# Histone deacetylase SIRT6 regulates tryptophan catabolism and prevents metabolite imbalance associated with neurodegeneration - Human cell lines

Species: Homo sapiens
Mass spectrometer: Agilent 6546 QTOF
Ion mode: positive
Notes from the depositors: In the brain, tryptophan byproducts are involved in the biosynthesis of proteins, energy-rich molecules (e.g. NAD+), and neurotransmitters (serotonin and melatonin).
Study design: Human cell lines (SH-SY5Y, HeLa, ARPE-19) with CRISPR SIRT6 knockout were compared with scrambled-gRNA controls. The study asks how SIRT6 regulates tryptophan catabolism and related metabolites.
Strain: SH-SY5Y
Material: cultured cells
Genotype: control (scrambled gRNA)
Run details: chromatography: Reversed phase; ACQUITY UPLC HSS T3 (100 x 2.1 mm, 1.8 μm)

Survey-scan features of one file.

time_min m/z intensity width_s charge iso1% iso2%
4.52 259.632 1.6e4 10 2 39 -
4.54 187.094 5.3e4 5 - - -
4.54 233.168 2.4e4 9 - - -
4.56 578.922 3.1e4 158 - - -
4.56 322.136 2.4e4 8 - - -
4.56 250.066 1.8e4 6 - - -
4.56 300.155 1.6e4 8 1 24 -
4.60 208.133 1.8e4 6 - - -
4.62 238.074 7.4e4 8 1 10 -
4.62 260.056 7.2e4 8 1 11 -
4.62 617.727 3.6e4 11 2 66 -
4.62 628.717 1.6e4 10 2 56 -
4.64 304.149 1.4e4 10 - - -
4.69 269.110 4.5e4 9 1 12 -
4.73 318.165 3.9e4 8 1 19 -
4.73 187.058 2.1e4 6 - - -
4.75 243.133 8.3e4 9 1 14 -
4.75 283.126 4.7e4 9 1 16 -
4.75 333.155 3.1e4 6 1 34 -
4.75 123.084 1.6e4 64 - - -
4.77 234.079 7.0e4 9 1 10 7
4.77 169.083 1.5e4 6 - - -
4.79 436.228 3.1e4 9 1 24 -
4.81 222.112 1.4e4 6 - - -
4.87 302.196 3.8e4 6 - - -
4.87 146.027 1.7e4 8 - - -
4.94 254.136 9.7e4 9 1 13 -
4.96 199.094 1.7e4 6 - - -
4.98 364.117 9.4e4 8 1 16 6
4.98 246.144 1.8e4 10 - - -
5.00 403.181 3.3e4 8 1 22 -
5.00 425.163 1.8e4 10 - - -
5.06 140.143 5.0e4 9 1 10 -
5.08 57.070 3.5e4 175 - - -
5.10 301.474 9.7e4 155 - - -
5.10 178.053 1.5e4 8 - - -
5.12 186.058 4.8e4 15 1 12 8
5.12 292.102 2.0e4 9 - - -
5.12 507.265 1.4e4 9 1 29 -
5.14 491.701 2.5e4 9 2 49 -
5.14 480.710 2.2e4 9 2 50 -
5.17 146.117 1.1e5 9 - - -
5.17 312.132 4.9e4 13 3 50 -
5.19 172.956 3.5e4 155 - - -
5.19 122.096 2.2e4 9 - - -
5.21 445.228 2.3e4 9 1 23 -
5.21 102.091 1.7e4 16 - - -
5.23 277.104 7.6e4 6 1 13 9
5.23 234.079 2.2e4 9 - - -
5.25 262.145 2.3e4 9 - - -
5.29 125.986 3.5e4 163 - - -
5.29 301.975 2.7e4 155 - - -
5.29 267.268 2.0e4 393 - - -
5.31 453.342 6.9e4 6 1 22 -
5.31 328.138 3.8e4 8 1 24 -
5.31 348.249 2.6e4 8 1 19 -
5.31 260.641 2.2e4 9 - - -
5.31 228.189 1.7e4 6 - - -
5.33 163.013 4.5e4 6 - - -
5.33 141.031 1.6e4 8 - - -
5.35 135.101 6.3e4 6 - - -
5.35 243.112 3.1e4 16 1 18 -
5.35 143.039 2.2e4 157 - - -
5.37 343.197 2.1e4 8 1 29 -
5.40 115.075 1.5e4 9 - - -
5.44 130.008 1.9e4 158 - - -
5.46 141.958 4.1e4 173 - - -
5.46 146.027 3.9e4 8 - - -
5.46 320.124 1.8e4 9 1 23 -
5.52 122.089 1.4e4 70 - - -
5.54 231.170 7.9e4 16 1 14 -
5.54 297.083 2.0e4 8 - - -
5.58 607.921 2.3e4 159 - - -
5.60 730.165 2.6e4 15 1 35 13
5.63 365.586 4.1e4 15 2 29 -
5.63 144.063 1.5e4 154 - - -
5.65 146.117 6.8e4 8 - - -
5.65 61.007 4.4e4 154 - - -
5.67 182.985 5.3e4 256 - - -
5.69 61.039 7.5e4 154 - - -
5.69 270.168 6.2e4 21 2 27 -
5.69 127.039 4.2e4 9 - - -
5.69 318.165 2.6e4 11 1 17 -
5.69 82.026 2.2e4 155 - - -
5.73 102.091 1.9e4 10 - - -
5.73 83.021 1.7e4 142 - - -
5.75 169.047 3.2e4 8 - - -
5.75 129.054 2.4e4 10 - - -
5.77 275.110 6.6e4 8 1 11 -
5.77 276.180 4.1e4 6 1 17 -
5.79 183.099 7.5e4 8 1 9 -
5.79 280.960 4.3e4 154 - - -
5.79 202.086 4.2e4 6 1 17 -
5.79 143.106 2.0e4 10 - - -
5.79 348.176 1.7e4 10 1 24 -
5.81 618.319 2.4e4 8 1 21 -
5.81 264.093 1.5e4 8 2 42 -
5.83 130.159 9.3e4 8 1 10 -
5.83 304.150 3.1e4 13 - - -
5.85 321.987 5.2e4 154 - - -
5.88 415.175 5.9e4 8 1 20 5
5.88 136.062 5.6e4 154 - - -
5.88 253.118 3.8e4 9 1 15 -
5.88 320.078 3.5e4 8 1 12 -
5.92 251.099 4.5e4 6 1 15 -
5.92 270.097 3.2e4 8 1 16 -
5.92 292.078 2.4e4 8 - - -
5.94 229.118 8.2e4 8 1 13 16
5.98 332.181 2.0e4 6 - - -
6.00 229.154 1.1e5 31 1 17 -
6.00 194.117 3.8e4 69 - - -
6.00 439.130 2.4e4 6 - - -
6.00 402.707 2.0e4 6 2 43 -
6.02 178.053 6.3e4 9 1 10 -
6.02 200.035 5.5e4 9 1 10 -
6.02 285.278 3.0e4 387 - - -
6.04 283.126 7.2e4 8 1 13 -
6.04 483.207 3.9e4 8 1 22 -
6.04 376.170 1.7e4 10 - - -
6.06 401.250 5.8e4 6 1 21 -
6.06 494.666 2.7e4 10 2 47 -
6.06 226.053 2.5e4 8 - - -
6.08 359.142 2.4e4 6 - - -
6.08 416.602 1.9e4 10 2 32 -
6.11 274.157 1.0e5 8 2 25 -
6.11 547.307 1.7e4 8 - - -
6.11 394.589 1.5e4 11 2 42 -
6.13 455.158 2.5e4 6 - - -
6.15 239.236 3.7e4 429 - - -
6.17 102.091 2.8e4 8 - - -
6.19 294.144 9.3e4 6 1 18 -
6.19 559.187 6.9e4 8 2 53 -
6.19 570.178 3.7e4 6 2 56 -
6.19 263.142 2.9e4 6 - - -
6.19 488.263 2.0e4 5 3 78 -
6.21 307.064 1.2e5 6 1 16 10
6.21 285.082 9.2e4 6 1 11 9
6.21 190.053 6.8e4 8 1 12 -
6.21 323.038 3.2e4 6 - - -
6.21 424.142 1.5e4 6 - - -
6.23 104.070 2.0e4 563 - - -
6.23 519.240 1.4e4 6 - - -
6.25 158.003 8.3e4 159 1 8 -
6.25 601.333 8.2e4 23 1 34 -
6.25 310.113 1.8e4 158 - - -
6.25 375.223 1.6e4 8 - - -
6.25 557.328 1.4e4 5 - - -
6.27 623.709 2.1e4 8 2 66 -
6.27 201.109 1.5e4 10 - - -
6.29 234.079 1.0e5 8 1 11 5
6.29 181.083 3.8e4 6 - - -
6.29 334.139 2.1e4 5 - - -
6.29 250.644 1.6e4 9 2 31 -
6.29 205.563 1.4e4 5 - - -
6.31 144.174 9.7e4 8 1 11 -
6.31 295.164 3.8e4 6 1 18 -
6.31 389.238 3.4e4 5 1 25 -
6.31 363.624 2.5e4 6 2 30 -
6.31 146.165 1.8e4 103 - - -
6.31 354.194 1.6e4 6 - - -
6.34 199.057 8.1e4 6 - - -
6.34 159.065 6.4e4 6 - - -
6.34 356.690 1.7e4 5 - - -
6.36 301.170 2.7e4 20 2 47 -
6.36 91.504 2.0e4 118 - - -
6.36 376.171 1.9e4 6 - - -
6.36 225.109 1.8e4 18 - - -
6.36 111.020 1.5e4 144 - - -
6.38 405.569 4.8e4 16 2 30 -
6.38 113.059 3.1e4 5 - - -
6.38 178.133 2.4e4 8 - - -
6.38 460.190 1.4e4 5 - - -
6.40 267.144 3.3e4 6 - - -
6.42 276.180 4.5e4 5 - - -
6.42 244.154 3.3e4 6 - - -
6.42 267.133 3.3e4 6 - - -
6.42 401.202 2.2e4 6 - - -
6.42 215.088 2.1e4 6 - - -
6.42 419.189 1.9e4 6 - - -
6.44 237.123 4.8e4 5 - - -
6.44 352.197 4.8e4 6 2 37 -
6.44 189.083 4.6e4 9 - - -
6.44 765.003 4.3e4 9 - - -
6.44 471.153 2.0e4 6 - - -
6.44 601.297 1.7e4 5 - - -
6.46 132.080 1.2e5 6 1 10 -
6.46 130.065 1.1e5 9 1 13 -
6.46 410.236 1.0e5 6 - - -
6.46 146.060 9.6e4 8 - - -
6.46 810.133 7.8e4 21 1 31 12
6.46 667.194 5.3e4 6 1 41 28
6.46 465.179 5.2e4 5 1 26 -
6.46 205.311 4.8e4 8 - - -
6.46 221.091 4.7e4 8 - - -
6.46 144.081 4.6e4 6 - - -
6.46 204.089 4.2e4 8 2 22 -
6.46 157.076 3.5e4 6 - - -
6.46 969.092 3.0e4 8 1 58 23
6.46 160.075 3.0e4 8 - - -
6.46 346.154 2.8e4 6 - - -
